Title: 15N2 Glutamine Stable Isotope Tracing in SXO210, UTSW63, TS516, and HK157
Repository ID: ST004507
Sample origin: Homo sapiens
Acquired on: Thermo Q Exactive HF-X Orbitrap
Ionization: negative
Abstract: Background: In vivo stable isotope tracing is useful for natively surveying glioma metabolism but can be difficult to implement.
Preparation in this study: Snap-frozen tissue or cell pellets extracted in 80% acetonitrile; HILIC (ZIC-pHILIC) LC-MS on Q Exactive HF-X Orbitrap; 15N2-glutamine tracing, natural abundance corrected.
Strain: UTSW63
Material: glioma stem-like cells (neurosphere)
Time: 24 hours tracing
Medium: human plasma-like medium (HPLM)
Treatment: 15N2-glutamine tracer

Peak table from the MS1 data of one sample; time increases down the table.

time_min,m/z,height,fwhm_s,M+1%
7.18,358.018,8.8e4,8,-
7.18,281.052,8.7e4,7,-
7.18,376.054,7.8e4,8,-
7.18,316.033,6.0e4,10,-
7.18,254.884,4.8e4,41,-
7.18,297.025,4.2e4,7,-
7.18,455.995,3.9e4,8,-
7.18,375.989,3.8e4,8,-
7.18,352.010,3.4e4,9,-
7.18,471.968,3.4e4,7,-
7.20,254.033,4.4e5,8,-
7.20,415.138,1.2e5,8,-
7.20,378.134,1.1e5,8,-
7.20,256.030,1.1e5,8,-
7.20,382.062,1.1e5,9,18
7.20,300.059,8.4e4,8,-
7.20,376.137,8.3e4,8,-
7.20,431.111,5.3e4,5,-
7.20,272.004,5.2e4,8,-
7.20,336.036,4.6e4,10,-
7.20,383.114,4.3e4,9,-
7.20,389.965,3.8e4,9,-
7.20,464.065,3.3e4,8,-
7.22,78.959,6.6e5,6,-
7.22,181.071,6.4e5,9,5
7.22,270.007,1.2e5,10,-
7.22,373.991,9.0e4,9,-
7.22,215.091,6.4e4,11,-
7.22,152.002,5.6e4,7,-
7.22,132.030,5.5e4,6,-
7.22,114.980,5.0e4,34,-
7.24,217.048,3.3e5,9,-
7.24,219.045,1.0e5,9,-
7.24,369.120,4.8e4,7,-
7.24,196.078,4.3e4,8,-
7.24,288.053,3.5e4,9,-
7.26,92.928,6.2e5,7,-
7.26,105.019,1.0e5,21,-
7.28,238.910,1.0e5,23,-
7.28,212.874,3.5e4,21,-
7.30,307.084,7.3e4,20,-
7.30,222.936,5.9e4,25,-
7.30,320.913,5.6e4,36,-
7.30,153.017,5.3e4,34,-
7.30,169.030,4.6e4,42,-
7.30,336.887,4.2e4,30,-
7.30,162.982,4.0e4,13,-
7.30,176.981,3.4e4,91,-
7.30,129.030,3.3e4,89,-
7.32,242.051,4.3e5,41,6
7.32,71.014,2.4e5,31,-
7.32,187.097,2.2e5,9,11
7.32,132.946,1.2e5,23,-
7.32,74.962,5.0e4,13,-
7.32,203.023,4.4e4,15,-
7.32,88.005,4.3e4,22,-
7.32,196.900,4.1e4,22,-
7.34,113.024,5.6e5,37,6
7.34,179.056,4.8e5,35,-
7.34,143.035,1.1e5,36,-
7.34,156.965,4.7e4,15,-
7.34,205.052,4.5e4,43,-
7.34,278.903,4.2e4,19,-
7.34,160.999,3.7e4,21,-
7.34,171.031,3.4e4,13,-
7.34,202.019,3.3e4,6,-
7.36,140.985,1.1e5,34,-
7.36,85.029,1.0e5,41,-
7.36,96.009,5.3e4,7,-
7.36,101.042,4.2e4,47,-
7.36,296.869,4.0e4,9,-
7.36,100.985,3.9e4,44,-
7.36,316.879,3.6e4,15,-
7.36,351.038,3.3e4,16,-
7.38,119.947,5.1e5,20,-
7.38,121.944,1.4e5,27,-
7.38,135.921,4.9e4,32,-
7.38,257.924,3.8e4,15,-
7.40,239.077,1.4e5,35,-
7.40,116.928,5.4e4,11,-
7.40,275.046,3.8e4,8,-
7.40,109.006,3.8e4,54,-
7.41,257.036,9.7e4,12,-
7.41,220.007,8.0e4,6,-
7.41,132.923,6.5e4,50,-
7.41,239.003,5.5e4,6,-
7.43,130.051,5.7e5,7,-
7.43,287.052,1.2e5,8,-
7.43,214.975,1.1e5,13,-
7.43,323.079,1.0e5,7,-
7.43,192.988,8.1e4,9,-
7.43,119.011,5.8e4,22,-
7.43,126.019,3.9e4,55,-
7.43,307.979,3.7e4,11,-
7.43,194.905,3.6e4,44,-
7.43,241.038,3.3e4,9,-
7.43,99.045,3.3e4,16,-
7.45,78.959,1.2e5,9,-
7.45,156.998,1.1e5,41,-
7.45,136.991,1.0e5,32,-
